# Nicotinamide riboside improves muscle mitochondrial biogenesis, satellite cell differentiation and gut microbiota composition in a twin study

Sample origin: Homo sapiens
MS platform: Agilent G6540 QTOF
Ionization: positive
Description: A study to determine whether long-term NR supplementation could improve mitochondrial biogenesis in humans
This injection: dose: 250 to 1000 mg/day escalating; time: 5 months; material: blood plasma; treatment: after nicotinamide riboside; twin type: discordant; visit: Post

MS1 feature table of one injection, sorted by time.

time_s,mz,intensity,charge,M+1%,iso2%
128,193.142,5.4e2,-,-,-
129,174.125,7.5e2,-,-,-
130,515.320,1.3e3,1,28,-
130,166.073,8.0e2,-,-,-
130,409.371,7.8e2,-,-,-
130,567.180,7.2e2,-,-,-
130,316.321,7.0e2,-,-,-
130,111.092,5.8e2,-,-,-
130,333.145,5.5e2,-,-,-
130,955.578,1.5e3,1,50,-
130,227.175,1.4e3,-,-,-
130,516.247,1.1e3,-,-,-
130,644.492,8.0e2,-,-,-
130,322.285,7.7e2,-,-,-
130,977.557,7.6e2,1,73,-
130,162.126,7.0e2,-,-,-
130,577.207,4.9e2,-,-,-
130,89.059,4.0e2,-,-,-
131,357.688,1.1e3,-,-,-
131,931.577,5.6e2,-,-,-
131,257.225,5.0e2,-,-,-
131,672.523,4.2e2,-,-,-
131,525.375,4.1e2,-,-,-
131,697.338,1.9e3,1,54,-
131,266.222,8.4e2,-,-,-
131,199.130,6.6e2,-,-,-
131,129.138,6.5e2,-,-,-
131,440.381,4.7e2,-,-,-
132,540.447,1.7e3,-,-,-
132,243.206,6.9e2,-,-,-
132,195.147,6.3e2,-,-,-
132,344.214,4.2e2,-,-,-
132,518.321,4.1e2,-,-,-
133,245.187,1.3e3,-,-,-
133,214.181,5.6e2,-,-,-
133,365.342,4.6e2,-,-,-
133,784.577,4.4e2,-,-,-
133,230.139,9.6e2,-,-,-
133,243.288,9.4e2,-,-,-
133,318.181,6.7e2,-,-,-
133,332.207,5.9e2,-,-,-
133,224.127,5.6e2,-,-,-
133,372.274,5.6e2,-,-,-
133,364.305,4.7e2,-,-,-
133,585.475,4.7e2,-,-,-
134,498.257,9.6e2,-,-,-
134,300.200,4.8e2,-,-,-
134,358.098,4.3e2,-,-,-
134,226.184,7.7e2,-,-,-
134,454.374,5.1e2,-,-,-
134,410.348,4.2e2,-,-,-
134,137.114,3.9e2,-,-,-
134,224.072,3.9e2,-,-,-
134,629.503,3.8e2,-,-,-
135,708.500,5.9e2,-,-,-
135,119.089,5.4e2,-,-,-
136,200.140,1.7e3,-,-,-
136,271.093,1.4e3,-,-,-
136,452.277,1.4e3,1,35,-
136,474.258,9.2e2,-,-,-
136,210.160,5.8e2,-,-,-
136,251.184,4.2e2,-,-,-
137,680.341,2.1e3,1,41,-
137,296.150,1.9e3,1,21,-
137,659.361,7.5e2,-,-,-
137,90.092,5.3e2,-,-,-
137,344.227,4.8e2,-,-,-
137,428.337,9.8e2,-,-,-
137,658.361,9.4e2,-,-,-
137,453.398,8.1e2,-,-,-
137,482.330,7.6e2,1,42,-
137,156.114,4.6e2,-,-,-
137,325.198,4.4e2,-,-,-
137,79.989,4.2e2,-,-,-
137,195.183,3.8e2,-,-,-
138,299.139,1.5e3,-,-,-
138,181.134,8.5e2,-,-,-
138,157.133,7.7e2,-,-,-
138,565.567,6.8e2,-,-,-
138,440.385,6.0e2,-,-,-
138,153.138,4.6e2,-,-,-
139,395.356,1.3e3,-,-,-
139,138.055,7.0e2,-,-,-
139,262.253,5.2e2,-,-,-
139,309.295,4.5e2,-,-,-
139,630.209,6.2e2,-,-,-
139,251.154,5.9e2,-,-,-
139,148.112,5.7e2,-,-,-
139,538.538,5.6e2,-,-,-
139,302.196,5.3e2,-,-,-
139,158.067,4.4e2,-,-,-
140,488.280,1.9e3,1,32,-
140,105.954,1.7e3,-,-,-
140,510.263,1.1e3,-,-,-
140,365.347,7.0e2,-,-,-
140,199.132,6.8e2,-,-,-
140,385.350,6.5e2,-,-,-
140,440.358,4.4e2,-,-,-
140,506.291,4.3e2,-,-,-
140,289.294,3.9e2,-,-,-
141,363.309,6.8e2,-,-,-
141,172.100,4.2e2,-,-,-
141,484.306,5.7e2,-,-,-
141,199.179,5.7e2,-,-,-
142,133.078,3.9e2,-,-,-
142,208.169,3.9e2,-,-,-
142,708.497,4.3e2,-,-,-
142,240.198,4.0e2,-,-,-
143,521.274,8.4e2,1,40,-
143,572.222,4.5e2,-,-,-
143,309.296,4.5e2,-,-,-
143,59.060,4.1e2,-,-,-
144,522.352,4.3e2,-,-,-
144,226.179,5.7e2,-,-,-
144,171.150,4.4e2,-,-,-
144,354.341,4.0e2,-,-,-
145,388.259,6.7e2,-,-,-
145,363.314,8.4e2,-,-,-
145,364.308,5.7e2,-,-,-
145,528.430,4.6e2,-,-,-
145,398.375,3.9e2,-,-,-
145,396.358,3.8e2,-,-,-
146,142.096,4.0e2,-,-,-
146,784.584,3.9e2,-,-,-
147,257.222,5.5e2,-,-,-
147,276.196,1.1e3,-,-,-
147,181.133,6.5e2,-,-,-
147,659.513,4.7e2,-,-,-
147,364.144,4.6e2,-,-,-
147,290.283,4.5e2,-,-,-
147,198.158,4.0e2,-,-,-
148,114.055,7.7e2,-,-,-
148,377.146,6.6e2,-,-,-
148,266.221,8.1e2,-,-,-
148,523.288,6.5e2,-,-,-
148,90.935,6.2e2,-,-,-
148,287.098,6.0e2,-,-,-
148,440.375,4.0e2,-,-,-
149,326.147,8.7e2,-,-,-
149,299.233,5.9e2,-,-,-
150,333.297,9.0e2,-,-,-
150,497.351,8.0e2,-,-,-
150,195.185,5.0e2,-,-,-
150,484.411,5.1e2,-,-,-
150,214.181,4.8e2,-,-,-
151,504.272,2.0e3,1,34,-
151,953.608,1.8e3,1,73,22
151,412.284,1.4e3,1,26,-
151,510.280,1.4e3,1,31,-
151,203.063,8.4e2,-,-,-
151,931.622,7.8e2,-,-,-
151,319.284,5.2e2,-,-,-
152,707.491,8.2e2,-,-,-
152,300.202,6.0e2,-,-,-
152,243.209,5.8e2,-,-,-
152,440.385,4.4e2,-,-,-
152,524.372,4.4e2,-,-,-
152,975.587,4.3e2,-,-,-
152,145.985,8.0e2,-,-,-
152,381.341,6.2e2,-,-,-
152,386.123,5.3e2,-,-,-
153,760.581,5.1e2,-,-,-
153,136.050,5.0e2,-,-,-
153,79.990,3.9e2,-,-,-
153,260.150,1.3e3,-,-,-
153,585.482,6.0e2,-,-,-
153,520.341,5.5e2,-,-,-
153,142.096,5.3e2,-,-,-
153,398.371,4.4e2,-,-,-
154,279.171,9.6e2,-,-,-
154,244.263,6.8e2,-,-,-
154,672.525,4.7e2,-,-,-
154,120.101,4.2e2,-,-,-
154,222.112,4.2e2,-,-,-
155,239.149,9.5e2,-,-,-
155,365.343,7.3e2,-,-,-
155,114.128,5.6e2,-,-,-
155,107.070,4.0e2,-,-,-
155,64.015,2.0e3,-,-,-
155,359.123,8.9e2,-,-,-
155,428.384,7.5e2,-,-,-
155,290.287,6.9e2,-,-,-
155,259.014,6.7e2,-,-,-
155,235.131,5.5e2,-,-,-
155,141.102,4.8e2,-,-,-
155,123.055,4.3e2,-,-,-
156,208.131,4.6e2,-,-,-
156,288.091,4.2e2,-,-,-
156,226.162,9.8e2,-,-,-
156,243.134,7.4e2,-,-,-
156,302.197,6.7e2,-,-,-
156,172.100,6.0e2,-,-,-
156,406.328,4.5e2,-,-,-
157,190.050,1.6e3,-,-,-
157,679.512,4.9e2,-,-,-
157,385.356,4.2e2,-,-,-
158,229.198,5.8e2,-,-,-
158,195.146,5.1e2,-,-,-
158,172.132,4.4e2,-,-,-
158,312.158,6.8e2,-,-,-
158,289.292,6.2e2,-,-,-
158,156.114,6.2e2,-,-,-
158,612.269,6.1e2,-,-,-
158,155.117,5.0e2,-,-,-
158,708.493,4.8e2,-,-,-
159,311.314,1.2e3,-,-,-
159,282.280,7.7e2,-,-,-
159,484.408,5.1e2,-,-,-
159,196.146,4.5e2,-,-,-
159,231.084,1.3e3,-,-,-
159,276.193,1.2e3,-,-,-
159,634.250,7.8e2,1,41,-
159,498.403,4.1e2,-,-,-
160,209.102,1.6e3,-,-,-
160,265.118,6.1e2,-,-,-
161,251.153,5.5e2,-,-,-
161,538.538,4.9e2,-,-,-
161,193.143,4.8e2,-,-,-
161,566.570,4.5e2,-,-,-
161,354.340,4.3e2,-,-,-
162,299.140,9.8e2,1,25,-
162,391.343,8.4e2,-,-,-
162,283.175,7.0e2,-,-,-
162,378.331,6.7e2,-,-,-
162,213.197,4.5e2,-,-,-
162,256.175,3.9e2,-,-,-
163,285.297,8.6e2,-,-,-
163,257.224,5.5e2,-,-,-
163,111.091,4.4e2,-,-,-
163,251.182,4.2e2,-,-,-
164,682.355,1.7e3,1,59,-
164,660.374,1.7e3,1,59,15
164,244.191,1.3e3,-,-,-
164,211.143,4.8e2,-,-,-
164,408.332,4.5e2,-,-,-
164,114.055,8.4e2,-,-,-
164,239.151,7.3e2,-,-,-
164,364.306,4.0e2,-,-,-
165,274.017,7.4e2,-,-,-
165,644.494,7.0e2,-,-,-
165,250.177,5.0e2,-,-,-
165,150.128,3.9e2,-,-,-
166,469.393,8.3e2,-,-,-
166,80.948,3.9e2,-,-,-
166,363.310,7.6e2,-,-,-
166,422.348,6.2e2,-,-,-
166,137.045,5.1e2,-,-,-
166,162.127,4.1e2,-,-,-
166,246.133,4.0e2,-,-,-
166,272.231,3.9e2,-,-,-
167,224.128,1.1e3,-,-,-
167,365.345,6.0e2,-,-,-
167,665.462,4.6e2,-,-,-
167,144.103,4.2e2,-,-,-
167,243.206,4.0e2,-,-,-
167,243.136,5.1e2,-,-,-
167,290.285,4.4e2,-,-,-
167,142.096,4.2e2,-,-,-
167,344.231,3.9e2,-,-,-
168,651.535,7.1e2,1,68,-
168,158.964,6.7e2,-,-,-
168,174.125,4.9e2,-,-,-
168,173.129,4.1e2,-,-,-
168,330.098,3.9e2,-,-,-
169,364.198,8.4e2,-,-,-
169,237.232,6.9e2,-,-,-
169,225.126,5.3e2,-,-,-
169,105.042,5.2e2,-,-,-
169,356.073,4.7e2,-,-,-
169,158.118,1.4e3,-,-,-
169,537.535,1.2e3,-,-,-
169,933.545,5.5e2,-,-,-
169,453.346,4.6e2,-,-,-
169,364.141,4.5e2,-,-,-
170,887.564,6.6e2,-,-,-
170,557.445,6.4e2,-,-,-
170,496.421,2.2e3,-,-,-
170,909.545,1.8e3,1,66,28
170,382.379,8.6e2,-,-,-
170,931.527,5.7e2,1,58,-
170,497.338,4.6e2,-,-,-
170,396.352,4.1e2,-,-,-
171,263.110,2.1e3,-,-,-
171,216.195,5.2e2,-,-,-
171,312.159,5.2e2,-,-,-
171,153.138,4.3e2,-,-,-
171,528.431,4.2e2,-,-,-
171,566.568,4.1e2,-,-,-
172,229.198,8.5e2,-,-,-
172,272.234,7.5e2,-,-,-
172,109.076,6.1e2,-,-,-
172,428.381,6.1e2,-,-,-
172,160.107,5.9e2,-,-,-
172,213.141,4.1e2,-,-,-
172,180.102,1.5e3,-,-,-
172,336.314,8.2e2,-,-,-
172,378.324,7.1e2,-,-,-
172,193.142,6.5e2,-,-,-
172,907.528,4.2e2,-,-,-
172,334.139,4.1e2,-,-,-
173,288.290,1.7e3,-,-,-
173,625.518,7.4e2,-,-,-
173,266.223,7.4e2,-,-,-
173,391.285,6.9e2,-,-,-
173,365.341,4.5e2,-,-,-
174,322.286,7.1e2,-,-,-
174,498.397,4.8e2,-,-,-
174,129.102,8.2e2,-,-,-
174,223.217,5.2e2,-,-,-
174,325.201,5.1e2,-,-,-
174,352.319,4.1e2,-,-,-
175,239.149,7.8e2,-,-,-
175,623.503,7.5e2,1,40,-
175,122.051,6.6e2,-,-,-
175,210.161,5.5e2,-,-,-
175,255.206,5.3e2,-,-,-
175,386.125,5.2e2,-,-,-
175,202.180,4.1e2,-,-,-
175,111.055,5.6e2,-,-,-
175,171.149,5.3e2,-,-,-
177,227.174,1.4e3,-,-,-
177,242.223,7.1e2,-,-,-
177,702.536,6.8e2,1,44,-
177,166.086,6.1e2,-,-,-
177,213.142,4.9e2,-,-,-
177,203.063,4.9e2,-,-,-
177,398.373,4.6e2,-,-,-
177,679.509,4.5e2,-,-,-
177,672.521,4.5e2,-,-,-
177,903.498,3.8e2,-,-,-
177,599.503,1.6e3,-,-,-
177,881.514,7.4e2,1,60,-
177,708.495,5.2e2,-,-,-
177,280.237,4.0e2,-,-,-
178,615.487,7.3e2,-,-,-
178,236.938,7.0e2,-,-,-
178,226.182,6.7e2,-,-,-
178,440.385,6.2e2,-,-,-
178,195.185,5.2e2,-,-,-
178,136.050,4.5e2,-,-,-
178,193.143,6.2e2,-,-,-
178,347.315,5.8e2,-,-,-
178,391.340,5.8e2,-,-,-
178,243.133,5.0e2,-,-,-
178,277.199,4.3e2,-,-,-
178,251.185,3.9e2,-,-,-
179,158.068,5.3e2,-,-,-
179,251.154,4.7e2,-,-,-
179,300.204,4.2e2,-,-,-
180,114.065,9.3e2,-,-,-
180,358.093,6.3e2,-,-,-
180,385.350,6.1e2,-,-,-
180,142.098,6.0e2,-,-,-
180,151.096,2.3e3,-,-,-
180,92.933,4.4e2,-,-,-
180,354.339,4.0e2,-,-,-
181,312.326,1.1e3,-,-,-
181,168.123,7.5e2,-,-,-
181,157.133,6.3e2,-,-,-
181,541.452,5.7e2,-,-,-
181,659.514,4.8e2,-,-,-
181,645.496,3.9e2,-,-,-
181,319.284,5.9e2,-,-,-
181,231.170,5.1e2,-,-,-
181,206.191,4.8e2,-,-,-
181,406.328,4.4e2,-,-,-
182,565.567,7.4e2,-,-,-
182,688.520,5.3e2,-,-,-
182,334.138,5.3e2,-,-,-
182,234.222,5.0e2,-,-,-
182,162.014,4.1e2,-,-,-
182,440.376,3.9e2,-,-,-
182,222.113,3.9e2,-,-,-
183,672.529,4.8e2,-,-,-
183,150.126,4.3e2,-,-,-
183,122.081,1.4e3,-,-,-
183,285.298,7.9e2,-,-,-
183,498.402,4.6e2,-,-,-
183,364.308,4.5e2,-,-,-
184,187.059,5.5e2,-,-,-
184,243.137,4.8e2,-,-,-
184,601.473,4.2e2,-,-,-
184,243.209,4.1e2,-,-,-
184,372.274,3.9e2,-,-,-
185,196.146,4.4e2,-,-,-
185,601.511,4.1e2,-,-,-
185,141.101,3.8e2,-,-,-
185,150.112,8.3e2,-,-,-
185,197.128,7.9e2,-,-,-
185,603.532,6.0e2,-,-,-
185,675.675,4.3e2,-,-,-
185,538.538,4.0e2,-,-,-
186,341.170,8.0e2,-,-,-
186,363.310,5.9e2,-,-,-
186,386.121,4.3e2,-,-,-
186,194.118,2.0e3,-,-,-
186,603.538,5.6e2,-,-,-
186,142.097,5.6e2,-,-,-
186,885.547,4.6e2,-,-,-
186,174.125,4.5e2,-,-,-
